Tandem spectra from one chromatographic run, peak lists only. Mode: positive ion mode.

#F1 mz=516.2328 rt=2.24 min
strong (>30%): 302.1359
medium (5-30%): 87.0588 112.0478 116.0679 127.0872 140.0877 141.1053 155.0834 155.1129 156.0849 168.1257 170.1023 171.0812 173.0916 174.0939 186.1238 202.0831 203.1029 205.0809 215.1403 240.0948 257.1213 270.0995 276.1258 276.1588 284.1204 285.1186 286.1015 303.1334 304.1203 321.0600 357.1813 363.1564 367.1772 377.1429 384.1864

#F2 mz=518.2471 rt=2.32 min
strong (>30%): 116.0709 202.0829 203.0654 268.0958 285.1183 286.1025 304.1122
medium (5-30%): 115.0522 126.0510 130.0560 141.0645 144.0673 157.0569 171.0753 172.0607 173.1272 182.0442 183.1083 185.0563 187.1125 199.0707 201.1215 253.1164 257.1198 258.1121 259.1024 276.1162 287.1074 298.1161 299.1264 303.1281 340.1553 375.1869 384.1869 385.1706 403.1759

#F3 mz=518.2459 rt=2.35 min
strong (>30%): 116.0723 171.0760 202.0820 259.0994 268.0918 285.1185 286.1040 385.1716
medium (5-30%): 105.0664 110.0712 113.0699 129.1065 148.0593 157.0613 159.1106 181.0617 182.0477 185.0588 198.0868 200.0543 201.1234 203.0651 217.0782 251.0633 258.1086 260.0802 272.1212 276.1126 288.1514 303.1347 304.1134 339.1718 357.1800 358.1760 359.1586 375.1880

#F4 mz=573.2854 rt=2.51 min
strong (>30%): 199.1075 227.1021
medium (5-30%): 86.0937 129.1020 147.1095 171.0752 173.0564 173.1271 175.0686 180.0740 200.1104 201.1194 211.0994 212.0990 215.1409 217.0840 225.1191 226.0157 226.1205 228.0993 228.1340 229.1132 234.1050 261.1274 286.1003 312.1537 313.1031 315.0369 333.0490 340.1841 341.1494 341.1848 347.1895 556.2463 571.3035 573.2865

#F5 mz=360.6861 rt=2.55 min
strong (>30%): 110.0705 116.0701 129.1023 181.0604 208.9994 333.0523
medium (5-30%): 84.0445 84.0861 86.0942 112.0753 113.0697 138.0626 141.1007 156.0763 166.0598 171.0771 176.1185 181.0007 197.1267 199.0231 208.0737 223.1571 226.1192 227.0145 235.1184 251.1499 253.1295 269.1568 299.0667 315.0394 317.0838 319.1373 321.0954 335.0911 351.2469 355.1595

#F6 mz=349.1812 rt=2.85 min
strong (>30%): 349.1801
medium (5-30%): 84.0476 86.0990 96.0792 120.0608 120.0769 129.0632 129.1011 136.0904 157.0764 158.0156 158.9240 162.0493 193.0019 198.0242 201.1174 222.0819 227.1077 227.1553 231.1011 238.0320 239.0943 243.0726 243.1134 254.0397 258.1426 261.0426 267.0751 278.0832 281.0566 284.0550 285.0834 305.0916 310.1398 316.1654 326.0785

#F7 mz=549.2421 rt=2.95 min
strong (>30%): 229.1536 241.0811
medium (5-30%): 84.0446 101.0706 129.0652 130.0486 133.0591 147.0758 167.0793 181.0596 181.0969 183.1471 195.0768 198.0875 209.0912 212.1004 213.0855 223.0704 225.0970 226.0812 230.1557 240.0986 243.1066 244.0916 258.1064 275.0646 322.1138 351.1280 354.1375 355.1215 369.1380 372.1476 466.1560 483.1776 500.2143 501.1978

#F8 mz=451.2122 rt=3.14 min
strong (>30%): 451.2110
medium (5-30%): 110.0695 213.1197 393.2064
weak (<5%): 84.0844 93.0428 116.0728 130.0878 139.0547 155.0920 167.0763 181.0974 208.1177 211.1451 217.1173 227.7638 231.1029 234.0556 246.1784 249.0902 260.0382 267.7752 275.1183 281.0777 293.1030 308.0777 313.6608 317.6692 328.1383 340.1763 341.2256 342.0707 346.1432 363.1792 394.2126 435.2156

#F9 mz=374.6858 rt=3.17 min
strong (>30%): 167.0803 185.0886 244.1641
medium (5-30%): 84.0795 96.9758 101.0223 104.0540 116.0687 120.0808 122.0586 129.1014 130.0853 141.0997 147.1130 166.0871 183.1425 186.0948 188.0669 195.0734 216.0858 217.1338 218.1369 226.1533 233.0967 245.1642 248.0346 257.0912 267.1003 285.1184 296.1069 303.1188 313.1022 325.6513 331.1179 331.2126 344.1769

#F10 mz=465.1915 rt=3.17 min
strong (>30%): 407.1847 465.1911
medium (5-30%): 172.0968 349.1850 408.1933
weak (<5%): 84.0832 86.0952 88.0198 101.0882 102.0546 107.0474 136.0810 140.0231 175.1296 186.1123 190.0637 199.1138 211.1402 213.1252 219.1000 236.1159 254.0997 261.1264 270.0821 274.1491 286.0619 340.0920 350.1836 351.1733 359.1123 363.1552 382.1395 401.2101 437.2064 449.7203 455.5267

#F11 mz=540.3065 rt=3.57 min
strong (>30%): 155.1189 200.1400 211.1438 215.1393
medium (5-30%): 86.0975 116.0682 129.0993 141.1001 156.0724 183.1115 184.1127 184.1534 185.0958 195.1096 198.1254 201.1406 212.1008 216.1416 229.1314 230.1121 231.0944 280.1591 294.1854 295.1301 308.1932 310.6657 312.1882 316.1813 327.1706 331.1583 347.1379 409.2456 412.2549 481.2532 519.2850 520.2620

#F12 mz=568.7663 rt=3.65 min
strong (>30%): 116.0745 155.0793 169.0927 173.1287 186.1216 197.1244 200.1351 214.1174 215.1396 226.1151 230.1113 230.1552 243.1317 254.0934 256.1286 266.1562 284.1237 294.1305 312.1565 383.1971 397.2021
medium (5-30%): 84.0454 110.0755 201.1240 213.1264 229.1192 233.9687 240.1355 244.1008 244.1256 336.1645 343.1028 349.1393 370.2151 402.1685 567.2513

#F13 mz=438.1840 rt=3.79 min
strong (>30%): 84.0451 151.0854 172.0940 183.1489 240.0805 241.0643 279.1037 294.1369 295.1437 298.0878 320.1530 337.1817 381.1562 397.1838
medium (5-30%): 84.0842 102.0586 110.0703 154.0727 169.1358 195.0728 212.0331 212.0852 225.0660 246.1082 266.1403 279.0825 296.1517 301.1449 308.0695 315.1223 318.1432 326.2073 329.1318 333.0998 388.6836 395.2103

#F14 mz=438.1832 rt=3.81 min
strong (>30%): 84.0436 84.0833 86.0620 101.0769 110.0742 111.0584 113.0701 120.0807 122.0705 132.0838 141.1037 149.0980 180.1138 185.0721 186.1161 187.1031 203.0642 221.1688 225.1014 230.1263 234.1057 236.1241 245.1321 247.1509 269.9248 296.1443 297.1577 322.1011 346.1660 351.0278 353.3855 366.1477 368.8800 379.1131 417.2567 435.2600

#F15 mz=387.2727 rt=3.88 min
strong (>30%): 205.1314
medium (5-30%): 178.1203 206.1360
weak (<5%): 196.1300

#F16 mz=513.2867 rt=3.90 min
strong (>30%): 217.1324 245.1148 342.1813 455.2665
medium (5-30%): 98.0608 101.0695 120.0816 121.0850 126.0547 167.1175 171.1507 181.0970 186.1132 195.1129 199.1156 199.1461 209.0918 214.1335 219.1365 227.1011 228.1042 229.8849 235.1072 244.1295 246.1211 253.0986 273.1598 330.2206 343.1842 355.1678 358.2118 425.2186 427.2663 428.2722 453.1945 472.2927

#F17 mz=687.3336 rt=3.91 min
strong (>30%): 217.0813 229.1547
medium (5-30%): 86.0969 116.0727 120.0804 125.0721 129.1030 157.1022 165.1057 167.0806 183.1526 184.1089 189.0869 211.1467 212.1046 213.1044 215.1586 230.1562 231.1616 236.1141 288.1128 309.1435 311.1561 312.1177 314.1480 316.1462 317.1646 326.1692 401.1888 426.2822 440.2497 458.2059 516.2187 534.2162 561.2585 619.2765

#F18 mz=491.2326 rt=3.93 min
strong (>30%): 213.1230
medium (5-30%): 116.0697 120.0812 132.0771 206.0995 214.1254 229.1529 245.1672 251.1195 252.1260 279.1174 332.1819
weak (<5%): 84.0472 84.0764 121.0917

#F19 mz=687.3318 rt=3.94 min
strong (>30%): 229.1544
medium (5-30%): 78.8966 86.1117 104.0542 120.0816 139.0872 147.0781 148.0574 157.0969 173.1344 201.1237 212.1038 215.1352 216.1366 217.0805 227.1625 230.1568 231.1545 233.1728 254.1148 262.1049 304.1615 309.1410 397.2050 415.1638 435.7534 440.2512 441.2527 442.6980 461.0870 464.6623 516.2130 531.0991 534.2216 621.6153 631.6818

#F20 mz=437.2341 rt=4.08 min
strong (>30%): 275.1495 437.2326
medium (5-30%): 95.0597 98.9754 98.9892 116.0720 117.0637 129.1042 134.0712 135.0745 144.0800 145.0720 158.0746 172.0933 182.0690 183.0385 184.0350 187.1165 234.1207 247.1564 258.1166 261.1304 263.0807 278.0182 296.0537 309.7808 311.1152 313.2029 325.1152 327.0967 346.1729 352.1717 378.1263 403.6886 408.1909 421.1878

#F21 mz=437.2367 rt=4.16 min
strong (>30%): 437.2349
medium (5-30%): 91.0617 116.0748 125.0120 130.0854 134.0695 135.0656 149.0978 179.0453 205.1483 226.1298 229.1660 237.1321 241.1035 260.0650 266.1006 275.0200 276.8625 278.0346 281.1523 283.0989 287.9963 295.1273 304.8602 311.9501 313.1977 314.2222 322.1433 338.9727 339.6867 369.9568 372.1125 384.1684 408.1900 429.1843 435.2185

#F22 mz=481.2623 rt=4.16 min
strong (>30%): 481.2618
medium (5-30%): 87.0420 110.0684 116.0721 130.0849 130.1262 133.0884 138.1299 143.1171 156.1229 158.0587 172.0974 186.8663 194.0784 199.0944 205.0686 209.0818 217.9990 229.1530 231.0798 249.0510 254.1272 266.9054 268.1083 298.0886 301.0819 322.0613 343.1540 366.9767 369.1085 382.4716 396.1673 396.3018 399.7162 426.0890 443.0489

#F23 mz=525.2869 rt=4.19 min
strong (>30%): 525.2858
medium (5-30%): 102.0563 104.1230 119.0853 128.8301 130.0809 148.9837 158.0849 171.0871 183.0411 189.0383 191.0304 198.8623 215.1417 227.1520 228.1506 241.1177 252.1537 253.1331 254.9041 272.0906 274.1108 292.1095 325.1078 326.2054 337.1087 351.1512 362.1717 366.9158 369.0511 395.2269 397.1174 405.2554 449.4694 488.7868 507.2085

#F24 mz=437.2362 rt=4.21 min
strong (>30%): 437.2335
medium (5-30%): 83.0496 84.0854 86.0987 89.0002 107.0870 110.0735 129.1146 142.9964 143.0630 147.0973 175.1093 177.1301 185.0881 192.0925 195.0545 201.0395 205.1455 209.0876 214.0519 225.0789 239.0861 246.0642 256.0862 261.0212 278.1544 283.0889 284.9760 296.9059 322.1755 331.2137 353.9233 375.1249 389.1483 397.9141 398.8822

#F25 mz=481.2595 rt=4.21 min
strong (>30%): 481.2601
medium (5-30%): 109.0252 110.0723 129.1004 135.0841 157.0881 167.0602 171.0637 172.0941 173.1003 184.0770 185.1124 191.0855 198.1566 224.1227 238.0974 240.0645 241.0264 257.0924 269.1183 288.1178 297.1971 311.9712 313.0676 314.0638 321.2058 337.1935 337.2220 340.1596 354.1515 399.2147 408.9093 420.2336 451.2244 461.2018 469.2365

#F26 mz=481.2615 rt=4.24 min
strong (>30%): 481.2596
medium (5-30%): 118.0636 124.1113 141.0727 158.9310 169.1426 172.0950 197.1225 200.0611 204.0962 205.9691 217.0032 224.1151 225.0952 229.1520 232.0931 234.1192 241.0938 241.9715 245.1109 246.9598 256.8788 257.9248 272.1266 274.0549 285.0644 334.9807 337.8315 348.8592 352.4102 363.3756 378.1917 379.1394 392.1199 404.0718 424.8793

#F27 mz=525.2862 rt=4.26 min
strong (>30%): 525.2858
medium (5-30%): 101.0626 110.0695 140.0734 141.0679 170.0693 183.0988 200.1369 213.0844 221.1062 227.1060 252.9812 257.0571 277.9847 283.0820 290.1083 292.0143 292.9219 316.9199 335.3991 345.1525 376.4656 378.1646 378.2689 386.0367 389.2342 394.0058 398.0090 403.1491 417.1217 425.1578 435.8232 450.7259 492.8734 493.6636 519.7437

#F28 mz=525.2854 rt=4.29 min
strong (>30%): 525.2853
medium (5-30%): 84.0818 91.9096 110.0683 111.0897 116.0699 129.0965 151.0632 158.0813 160.1021 173.0976 179.0134 186.0629 243.2039 251.0691 262.0274 272.1267 282.1231 283.0655 301.0923 303.1329 319.1903 323.9834 347.1647 352.1156 352.1417 361.1284 362.1331 363.6714 363.9519 388.8855 390.0388 414.0422 445.0135 471.2408 499.2313

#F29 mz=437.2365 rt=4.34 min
strong (>30%): 437.2350
medium (5-30%): 84.0472 98.0974 129.1012 130.0833 140.0054 143.1273 146.1323 148.1190 149.0689 156.0809 169.1170 175.0307 183.0306 190.2430 204.1306 209.9885 212.9253 238.0057 242.1359 259.8891 273.1117 277.8627 278.8576 289.7874 294.1656 317.0869 333.2336 338.1174 343.0146 347.1062 363.1413 376.0923 381.6912 386.0532 435.1894

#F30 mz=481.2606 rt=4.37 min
strong (>30%): 481.2578
medium (5-30%): 87.9496 102.0947 116.0698 121.0656 129.1022 130.0630 134.0719 157.0935 167.1171 174.0749 190.1034 204.8869 212.1488 224.8826 229.1576 235.1594 237.0899 240.0835 243.0649 246.9167 269.1613 288.0914 295.1895 298.1718 298.9549 299.0545 303.1488 327.1260 342.6690 359.2556 366.1061 368.9146 377.0470 393.3996 419.1879

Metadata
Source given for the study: environmental samples
MS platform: maXis
Preparation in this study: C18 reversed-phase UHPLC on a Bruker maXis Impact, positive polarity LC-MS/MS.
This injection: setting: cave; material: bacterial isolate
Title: Cave Bacteria Metabolic Profiling
Accession: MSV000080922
